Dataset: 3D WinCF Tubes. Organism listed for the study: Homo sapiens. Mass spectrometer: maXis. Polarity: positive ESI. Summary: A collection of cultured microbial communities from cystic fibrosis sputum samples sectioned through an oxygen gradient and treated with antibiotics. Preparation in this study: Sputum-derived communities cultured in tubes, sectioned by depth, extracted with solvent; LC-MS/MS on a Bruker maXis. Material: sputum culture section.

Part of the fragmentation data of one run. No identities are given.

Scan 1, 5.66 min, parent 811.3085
{409.156, 9} / {425.135, 100} / {426.138, 36} / {427.136, 10}

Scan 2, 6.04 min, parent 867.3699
{437.187, 5} / {453.166, 100} / {454.170, 28} / {455.168, 11}

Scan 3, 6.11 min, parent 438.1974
{119.079, 8} / {129.012, 4} / {136.074, 5} / {148.038, 4} / {159.075, 4} / {199.053, 4} / {207.023, 4} / {268.261, 6} / {303.119, 16} / {322.665, 4} / {377.209, 4} / {401.243, 4} / {420.310, 4} / {438.196, 100}

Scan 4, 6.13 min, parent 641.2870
{119.083, 24} / {161.095, 8} / {175.040, 8} / {230.134, 8} / {300.109, 100} / {301.115, 13} / {303.119, 9} / {367.149, 80} / {367.651, 27} / {368.152, 9} / {434.188, 19} / {434.688, 30} / {437.192, 8} / {471.167, 11}

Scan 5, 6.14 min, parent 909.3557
{105.102, 8} / {184.067, 13} / {184.090, 7} / {221.113, 7} / {420.204, 8} / {437.192, 100} / {437.304, 7} / {438.197, 39} / {439.186, 11} / {450.418, 7} / {491.122, 9} / {495.152, 21} / {497.145, 12} / {499.165, 43}

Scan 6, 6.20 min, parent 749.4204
{104.102, 5} / {119.077, 8} / {135.115, 5} / {204.087, 5} / {281.137, 5} / {337.237, 5} / {415.209, 5} / {416.220, 6} / {437.193, 100} / {438.194, 23} / {439.196, 13} / {442.797, 6} / {555.052, 5} / {711.703, 5}

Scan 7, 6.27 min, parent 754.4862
{119.079, 10} / {136.074, 10} / {184.068, 21} / {272.070, 8} / {277.179, 8} / {384.288, 12} / {391.188, 9} / {437.193, 100} / {438.197, 36} / {438.254, 9} / {439.202, 8} / {440.210, 8} / {517.111, 8} / {569.111, 9}

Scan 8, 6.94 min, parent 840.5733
{86.093, 6} / {101.068, 6} / {104.100, 15} / {374.081, 6} / {393.142, 6} / {404.379, 6} / {485.265, 28} / {486.267, 6} / {544.338, 100} / {545.340, 27} / {546.273, 6} / {630.417, 8} / {671.400, 6} / {782.571, 6}

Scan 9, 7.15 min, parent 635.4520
{135.111, 12} / {153.063, 9} / {261.101, 13} / {317.209, 12} / {335.221, 15} / {335.251, 13} / {337.204, 55} / {339.188, 43} / {340.195, 12} / {343.220, 24} / {352.188, 11} / {355.215, 100} / {356.219, 17} / {357.224, 10}

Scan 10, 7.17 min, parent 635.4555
{211.194, 12} / {261.101, 31} / {264.174, 12} / {265.264, 12} / {319.192, 33} / {335.217, 17} / {337.202, 37} / {338.205, 26} / {339.191, 59} / {341.208, 15} / {343.218, 38} / {355.216, 100} / {356.217, 22} / {357.211, 17}

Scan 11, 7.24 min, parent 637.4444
{149.095, 16} / {264.265, 29} / {274.176, 16} / {292.245, 16} / {317.208, 64} / {337.207, 53} / {339.188, 100} / {340.192, 25} / {341.209, 26} / {343.222, 38} / {355.216, 27} / {356.213, 28} / {404.327, 18} / {531.183, 16}

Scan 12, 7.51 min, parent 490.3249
{90.049, 18} / {124.118, 13} / {143.077, 15} / {176.064, 13} / {184.069, 17} / {196.160, 14} / {221.998, 14} / {319.234, 14} / {376.252, 13} / {428.192, 13} / {429.265, 19} / {430.272, 14} / {447.284, 100} / {448.299, 19}
